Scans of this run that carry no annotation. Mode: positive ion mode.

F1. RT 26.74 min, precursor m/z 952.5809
strong (>30%): 105.0680
medium (5-30%): 937.5588 936.5491 832.4951 330.2027 329.1926 133.0840 106.0734
weak (<5%): 938.5448 937.7773 831.4749 521.2817 507.2744 374.2125 357.2224 331.2032 328.1617 327.1743 134.0982 131.0768 121.0597

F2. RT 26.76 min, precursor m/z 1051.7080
strong (>30%): 1051.7018 685.4526
medium (5-30%): 1039.7135 1033.6891 615.4374 576.3829 480.3394 455.2915 445.3041 443.2874 442.2709 441.2645 423.2888 395.2635 368.2570 367.2550 355.2536 350.2383 349.2402 342.2004 329.1844 328.1956

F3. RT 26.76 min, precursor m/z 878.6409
strong (>30%): 523.4646 418.8968 299.2533 133.1061
medium (5-30%): 862.6184 796.5294 795.4586 681.3220 629.1707 609.5196 607.3110 550.1981 542.1451 541.4936 537.2394 523.0779 434.3368 393.2989 350.1341 300.2623 163.1253 98.0879

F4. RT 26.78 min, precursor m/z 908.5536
strong (>30%): 894.5560 893.5151 106.0709 105.0668
medium (5-30%): 908.5543 892.5286 793.0201 789.4429 707.1982 686.8321 603.4872 588.8321 479.2865 465.2599 446.3546 387.2620 368.4263 363.2400 325.2798 315.1791 303.2332 300.2497

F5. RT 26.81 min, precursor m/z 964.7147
strong (>30%): 964.7039
medium (5-30%): 948.8775 948.6947 829.5281 685.4376 657.2636 650.5272 628.9142 573.1603 523.4741 523.3622 508.4991 505.7567 421.2776 413.2477 407.2976 349.2559 309.2012 285.2117 133.0811 115.0700 109.0976

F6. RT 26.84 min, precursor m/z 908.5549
strong (>30%): 893.5300 106.0695 105.0696
medium (5-30%): 894.5507 892.5319 789.4713 354.1870 330.1871 329.1860 133.0873
weak (<5%): 882.5961 788.4597 685.3943 478.2634 391.2194 373.2013 338.1154 311.1560 299.2451 251.1431 134.0848 131.0867

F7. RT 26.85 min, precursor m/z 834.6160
strong (>30%): 834.6088 818.5722
medium (5-30%): 817.6425 641.4931 588.1895 475.2856 466.3948 460.2845 437.0851 424.2959 423.3116 402.1043 369.2854 360.1560 357.2102 356.1494 343.2160 333.1326 315.2751 283.2541 141.0835 105.0691

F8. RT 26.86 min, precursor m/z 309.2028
strong (>30%): 309.2043
medium (5-30%): 293.0500 275.2431 267.1600 255.1985 212.1937 101.0499
weak (<5%): 307.1807 300.7765 295.0163 291.1534 280.9084 262.1226 258.2440 254.8635 119.0132 117.0861 106.0722

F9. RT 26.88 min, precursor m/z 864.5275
strong (>30%): 849.4979 848.5018 744.4363 106.0684 105.0703
medium (5-30%): 850.4922 847.4884 745.4446 743.4202 640.3707 639.3644 509.4670 478.2836 418.2390 374.2320 330.1898 329.1909 252.1540 134.0920 121.0667 107.0807 103.0466

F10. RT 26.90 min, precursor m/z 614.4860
strong (>30%): 614.4799 598.4565 597.4550 415.2507
medium (5-30%): 612.3969 599.4844 416.2505 377.3083 371.2216 315.2902 270.0306 105.0757
weak (<5%): 612.5329 612.1943 553.4319 372.2100 356.0742 327.2117 316.2922 301.1458 126.0881 117.0867

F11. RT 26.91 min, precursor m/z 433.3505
strong (>30%): 414.3311 400.3529 399.2841 309.2827 279.1025
medium (5-30%): 431.3453 431.2585 415.2575 413.3751 382.0402 377.2606 355.0309 312.1630 306.2475 302.1304 296.2259 278.3080 277.2184 271.2812 269.0447 261.1439 257.2191

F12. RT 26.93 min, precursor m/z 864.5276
strong (>30%): 848.4980 105.0686
medium (5-30%): 864.5269 850.4995 849.5007 745.4324 744.4445 743.4255 478.2891 353.2187 330.1894 329.1892 133.0869 106.0724 103.0500
weak (<5%): 639.3763 477.2752 374.2077 331.1875 327.1791 309.1951 252.1466

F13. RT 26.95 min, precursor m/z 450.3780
strong (>30%): 145.1194
medium (5-30%): 448.2147 433.2891 419.2210 413.2637 411.1972 410.2715 408.2706 397.2790 391.1809 367.2907 366.2750 324.3418 321.3230 309.2055 296.0698 289.2135 274.1202 273.1138 266.1226 173.0808 110.0672

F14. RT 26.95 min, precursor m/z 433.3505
strong (>30%): 417.2337 415.2351 404.3615 400.2866 399.2692 391.1787 383.3084 379.2982 361.2722 344.3004 340.2272 338.0150 328.2965 319.1899 307.2307 305.2097 299.1120 297.2710 291.1883 283.2210 118.0719 105.0654

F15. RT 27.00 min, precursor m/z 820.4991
strong (>30%): 820.4955 804.4766 105.0693
medium (5-30%): 805.4715 803.4721 701.4196 700.4163 699.4118 596.3440 595.3514 477.2798 403.2291 373.2224 330.1823 329.1923 106.0711
weak (<5%): 702.4205 478.2801 425.2172 423.3159 133.0834 103.0520

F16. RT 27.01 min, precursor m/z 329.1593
strong (>30%): 327.2290 311.0688 310.3160 293.2314 292.0531 270.0328 220.8216 165.1694 130.0593 105.0641 100.0511 94.0327
medium (5-30%): 315.2018 226.0578 45.9398
weak (<5%): 128.8993

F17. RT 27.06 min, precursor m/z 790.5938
strong (>30%): 790.5856 605.5438
medium (5-30%): 783.9868 774.5626 773.5596 603.5396 551.4962 389.2664 315.2839
weak (<5%): 776.5510 641.4835 606.5604 604.5307 592.3756 441.2613 425.2139 423.2902 390.2672 353.2164 309.1867 308.0941 95.0915

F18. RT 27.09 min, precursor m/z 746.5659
strong (>30%): 746.5601
medium (5-30%): 730.5328 729.5336
weak (<5%): 744.5760 733.5001 731.5370 626.3641 551.4870 548.3146 547.3286 465.3845 441.2531 425.2103 397.2456 353.2035 315.2901 311.2000 295.1593 288.1446 273.0839 270.0273 133.0849

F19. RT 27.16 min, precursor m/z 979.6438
strong (>30%): 979.6471 441.2771 427.2983 426.2936 296.1999 295.2069
medium (5-30%): 963.6136 686.4645 685.4431 540.3712 527.3563 509.3305 429.3463 429.2377 428.3163 409.2719 408.2871 396.2480 364.2629 316.2753 315.2556 313.2052

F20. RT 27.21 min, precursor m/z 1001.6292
strong (>30%): 1001.6287
medium (5-30%): 757.4420
weak (<5%): 973.6829 929.6246 890.0419 889.5368 888.5140 831.1329 777.4958 775.4575 758.4506 755.3872 686.4579 685.4753 617.2663 594.3469 568.2569 423.3148 358.2226 355.2554 347.2020 305.1592

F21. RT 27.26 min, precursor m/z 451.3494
strong (>30%): 449.2743 433.1974 426.8552 354.2426 300.0810 283.1686 133.0846 110.0533 105.0650
medium (5-30%): 449.7949 436.3051 415.2698 413.2832 394.1636 363.2973 327.9836 322.2079 317.9113 315.2293 305.1881 109.1026 93.0657

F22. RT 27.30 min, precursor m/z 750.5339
strong (>30%): 750.5304
medium (5-30%): 748.5639 747.5728 734.5184 733.5081 658.4650 657.4573
weak (<5%): 748.3625 735.4956 731.5446 730.5364 716.4908 676.4538 631.4238 474.3434 425.2104 411.2616 377.2565 338.0948 291.2402 283.1627 131.0675

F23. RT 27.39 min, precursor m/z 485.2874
strong (>30%): 467.4655 466.4578
medium (5-30%): 465.3779 448.4431 283.1725 133.0977
weak (<5%): 483.3442 482.3936 449.4552 421.3532 284.1774 134.1106 119.0768 112.0869 107.9799 104.0584 103.0693 99.0875 97.0555 95.0805 91.0491

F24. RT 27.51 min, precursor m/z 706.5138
strong (>30%): 706.5072
medium (5-30%): 704.5284 703.5345 690.4799 689.4794 614.4291 613.4223 291.2299
weak (<5%): 687.5195 671.4831 555.3951 537.4993 488.2904 487.2875 379.2807 343.2136 335.2529 299.1778 297.2431 293.2206 273.2289 147.0945

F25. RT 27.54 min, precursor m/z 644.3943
strong (>30%): 523.3044 419.2435 105.0683
medium (5-30%): 644.3921 628.3710 627.3632 524.3055 421.2431 420.2462 315.1795 106.0704
weak (<5%): 525.3062 521.2960 329.1853 316.1878 133.0853 121.0634 103.0496

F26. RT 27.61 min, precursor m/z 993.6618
strong (>30%): 993.6620 309.2155 105.0680
medium (5-30%): 978.6389 977.6412 976.6105 754.2580 726.9228 651.4221 557.3646 470.2839 459.2543 441.2726 440.3437 425.2166 423.3320 422.2992 343.1908 328.2112 315.1201 310.2022 301.1891

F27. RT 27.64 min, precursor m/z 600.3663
strong (>30%): 479.2767 375.2160 271.1505 105.0674
medium (5-30%): 480.2785 415.2503 377.2069 376.2229 329.1765 327.1665 297.2376 272.1466 121.0622 106.0682 103.0536
weak (<5%): 585.4237 539.4183 374.2093 309.2911 270.8287 270.7100 269.1509

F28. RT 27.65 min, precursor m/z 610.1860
strong (>30%): 355.0667
medium (5-30%): 610.1792 597.4513 489.0515 415.2507 415.0364 395.3616 373.0753 371.0940 357.0659 356.0745 299.0587 285.0173 281.0474
weak (<5%): 418.9908 416.0334 396.3579 359.0275 344.9791 301.0569 286.0143 282.0498

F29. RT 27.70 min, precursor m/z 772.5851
strong (>30%): 772.5747 423.3121
medium (5-30%): 756.5441 755.5392 739.4144 713.0955 428.2785 405.2828 402.2311 395.3911 390.2791 389.3313 373.1290 344.7636 341.3381 331.2381 307.2734 293.9991 271.7206 130.0496 117.0916 101.0564

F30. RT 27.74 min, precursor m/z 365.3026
strong (>30%): 345.1889 305.2496 295.2446 277.2087 141.1005 117.0630 115.0792
medium (5-30%): 363.2858 363.1714 350.8027 349.3062 347.2823 345.2631 319.1223 296.2146 283.0723 277.8373 259.1492 171.0477 96.0524 80.0920

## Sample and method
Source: Bacillus
MS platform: micrOTOF-Q II
Sample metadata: method: C18 reverse phase, ESI positive, micrOTOF-Q II; insecticidal activity class: C; material: bacterial culture extract; setting: marine, Antarctica; medium: A1 liquid medium; extract: ethyl acetate
Study: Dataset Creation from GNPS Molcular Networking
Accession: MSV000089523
